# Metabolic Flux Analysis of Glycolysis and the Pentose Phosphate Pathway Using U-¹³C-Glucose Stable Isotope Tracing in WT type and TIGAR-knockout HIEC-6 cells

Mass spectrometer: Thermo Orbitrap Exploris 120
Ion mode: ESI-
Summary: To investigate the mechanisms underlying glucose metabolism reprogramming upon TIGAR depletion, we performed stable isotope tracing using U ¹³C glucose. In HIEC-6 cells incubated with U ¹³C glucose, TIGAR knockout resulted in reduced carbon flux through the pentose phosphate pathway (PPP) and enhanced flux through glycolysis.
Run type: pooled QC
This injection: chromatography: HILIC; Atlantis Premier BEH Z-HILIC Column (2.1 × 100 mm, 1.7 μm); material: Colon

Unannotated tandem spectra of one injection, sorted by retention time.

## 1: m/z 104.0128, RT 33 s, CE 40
72.2003:5,
104.0128:100

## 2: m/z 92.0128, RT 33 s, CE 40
50.0036:25,
65.0147:64,
66.0099:100

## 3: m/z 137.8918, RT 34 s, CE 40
108.0215:4,
137.8918:100

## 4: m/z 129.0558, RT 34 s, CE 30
59.0442:16,
104.7143:18,
129.0561:100

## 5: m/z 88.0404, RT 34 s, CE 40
50.8288:16,
88.0404:100

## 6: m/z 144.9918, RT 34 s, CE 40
66.0099:100,
99.0814:24,
117.0210:17,
118.0154:16

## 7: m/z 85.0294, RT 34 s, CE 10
57.9935:14,
85.0295:100

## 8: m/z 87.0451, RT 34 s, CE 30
82.0584:15,
87.0451:100

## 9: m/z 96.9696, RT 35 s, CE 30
78.9589:100,
96.9697:97

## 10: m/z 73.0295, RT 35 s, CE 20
52.8524:100

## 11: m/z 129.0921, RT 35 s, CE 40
53.1143:3,
93.7240:3,
129.0924:100

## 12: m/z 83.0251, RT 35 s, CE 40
68.2187:8,
83.0252:100

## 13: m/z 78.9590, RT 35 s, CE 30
78.9190:100,
78.9591:56,
79.0177:17

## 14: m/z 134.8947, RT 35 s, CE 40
66.0098:2,
93.0206:1,
99.9258:4,
108.0315:1,
134.8947:100

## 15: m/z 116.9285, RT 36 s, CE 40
66.0099:2,
73.0921:2,
74.0249:3,
90.0099:15,
100.9260:100

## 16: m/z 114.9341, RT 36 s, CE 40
68.9958:1,
84.9386:4,
91.9376:1,
97.0049:1,
97.9313:23,
99.9259:6,
114.9341:100

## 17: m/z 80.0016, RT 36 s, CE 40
53.0246:15,
54.0090:15,
60.4478:17,
64.5169:15,
68.3414:15,
73.7788:15,
80.0017:100

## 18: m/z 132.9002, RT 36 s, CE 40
93.0727:2,
97.9316:4,
132.9003:100

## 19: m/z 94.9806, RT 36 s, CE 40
53.9190:9,
67.0303:22,
76.9700:94,
94.9805:100

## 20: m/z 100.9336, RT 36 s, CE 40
55.9118:14,
59.0138:100,
100.9337:81

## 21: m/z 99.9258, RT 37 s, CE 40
59.6862:3,
69.4974:3,
99.9258:100

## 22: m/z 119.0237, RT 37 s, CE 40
61.9881:11,
66.0098:83,
76.9700:83,
92.0125:16,
93.0204:18,
94.9801:24,
99.9255:10,
101.0057:12,
101.9237:100,
101.9309:13

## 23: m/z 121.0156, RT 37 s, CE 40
82.9643:8,
94.0243:10,
118.0941:7,
121.0157:100

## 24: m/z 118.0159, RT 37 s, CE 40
66.0099:3,
90.0098:18,
100.9260:100,
118.0159:53

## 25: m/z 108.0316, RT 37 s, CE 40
66.0096:89,
69.9842:19,
108.0314:100

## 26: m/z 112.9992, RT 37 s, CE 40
68.9958:100,
112.9992:2

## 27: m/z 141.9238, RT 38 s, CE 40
53.8944:3,
59.0138:26,
60.0171:23,
99.9257:35,
141.9237:100

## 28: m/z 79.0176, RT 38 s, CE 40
55.0607:13,
63.2502:11,
79.0177:100

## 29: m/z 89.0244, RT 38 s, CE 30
77.1316:7,
89.0244:100

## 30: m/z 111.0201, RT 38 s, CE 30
68.0255:19,
111.0202:100
